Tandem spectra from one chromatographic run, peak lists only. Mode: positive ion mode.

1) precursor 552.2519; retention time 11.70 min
mz:145.953 | I:9
mz:187.888 | I:8
mz:198.082 | I:7
mz:214.918 | I:29
mz:220.935 | I:12
mz:226.922 | I:8
mz:232.928 | I:100
mz:250.725 | I:8
mz:250.940 | I:34
mz:269.701 | I:9
mz:301.757 | I:9
mz:432.686 | I:9
mz:496.975 | I:9
mz:524.261 | I:45

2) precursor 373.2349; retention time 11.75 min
mz:71.068 | I:8
mz:71.070 | I:7
mz:74.982 | I:7
mz:90.977 | I:11
mz:121.065 | I:16
mz:127.993 | I:14
mz:142.008 | I:13
mz:155.988 | I:9
mz:159.983 | I:17
mz:171.006 | I:9
mz:173.999 | I:48
mz:184.019 | I:12
mz:188.014 | I:15
mz:238.067 | I:14
mz:251.074 | I:39
mz:252.082 | I:15
mz:263.737 | I:8
mz:265.091 | I:11
mz:269.085 | I:28
mz:294.184 | I:17
mz:295.212 | I:100
mz:312.195 | I:30
mz:313.223 | I:75
mz:314.226 | I:9

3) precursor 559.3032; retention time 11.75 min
mz:281.078 | I:10
mz:301.214 | I:9
mz:319.095 | I:2
mz:445.198 | I:2
mz:514.269 | I:9
mz:515.277 | I:100
mz:515.321 | I:3
mz:516.280 | I:14
mz:559.303 | I:72

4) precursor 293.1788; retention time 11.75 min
mz:54.031 | I:4
mz:85.989 | I:4
mz:100.957 | I:4
mz:149.024 | I:16
mz:207.982 | I:4
mz:238.754 | I:4
mz:267.884 | I:4
mz:293.179 | I:100

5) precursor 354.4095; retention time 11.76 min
mz:71.074 | I:2
mz:124.132 | I:2
mz:176.987 | I:3
mz:190.113 | I:2
mz:191.002 | I:4
mz:220.246 | I:2
mz:295.212 | I:18
mz:307.136 | I:2
mz:313.225 | I:12
mz:354.410 | I:100

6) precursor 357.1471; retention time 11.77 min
mz:90.977 | I:3
mz:293.179 | I:75
mz:294.183 | I:3
mz:311.190 | I:100
mz:314.226 | I:2
mz:325.206 | I:8
mz:329.200 | I:2
mz:357.148 | I:26

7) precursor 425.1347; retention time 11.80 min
mz:90.977 | I:6
mz:120.159 | I:3
mz:128.005 | I:3
mz:140.062 | I:3
mz:293.180 | I:4
mz:311.191 | I:10
mz:357.147 | I:100
mz:358.153 | I:6
mz:393.108 | I:5

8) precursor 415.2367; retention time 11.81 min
mz:112.991 | I:2
mz:119.086 | I:3
mz:131.002 | I:3
mz:149.012 | I:2
mz:295.195 | I:31
mz:296.198 | I:2
mz:313.177 | I:3
mz:313.205 | I:100
mz:314.209 | I:7
mz:327.221 | I:7
mz:331.216 | I:17
mz:357.147 | I:4
mz:387.152 | I:6
mz:405.162 | I:6

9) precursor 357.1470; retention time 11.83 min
mz:56.078 | I:4
mz:89.064 | I:4
mz:90.977 | I:14
mz:100.110 | I:4
mz:183.047 | I:4
mz:293.179 | I:65
mz:311.190 | I:100
mz:325.208 | I:5
mz:357.147 | I:73

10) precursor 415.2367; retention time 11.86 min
mz:131.002 | I:3
mz:149.012 | I:5
mz:295.195 | I:30
mz:313.205 | I:100
mz:314.209 | I:7
mz:327.221 | I:27
mz:328.224 | I:2
mz:331.216 | I:15
mz:336.221 | I:3
mz:345.232 | I:5

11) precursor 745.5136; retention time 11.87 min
mz:149.012 | I:2
mz:295.195 | I:30
mz:313.205 | I:100
mz:314.209 | I:6
mz:327.221 | I:7
mz:331.216 | I:17
mz:339.221 | I:2
mz:357.147 | I:4
mz:369.231 | I:14
mz:387.242 | I:7
mz:415.237 | I:6

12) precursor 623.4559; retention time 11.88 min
mz:71.919 | I:7
mz:112.139 | I:6
mz:147.979 | I:7
mz:176.904 | I:7
mz:267.908 | I:7
mz:293.182 | I:34
mz:295.195 | I:22
mz:308.957 | I:7
mz:310.677 | I:7
mz:311.193 | I:32
mz:313.205 | I:100
mz:331.018 | I:7
mz:331.218 | I:13
mz:357.148 | I:11
mz:371.267 | I:30

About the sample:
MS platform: Thermo Fusion
Run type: standard
Material: metabolite standards
Dataset: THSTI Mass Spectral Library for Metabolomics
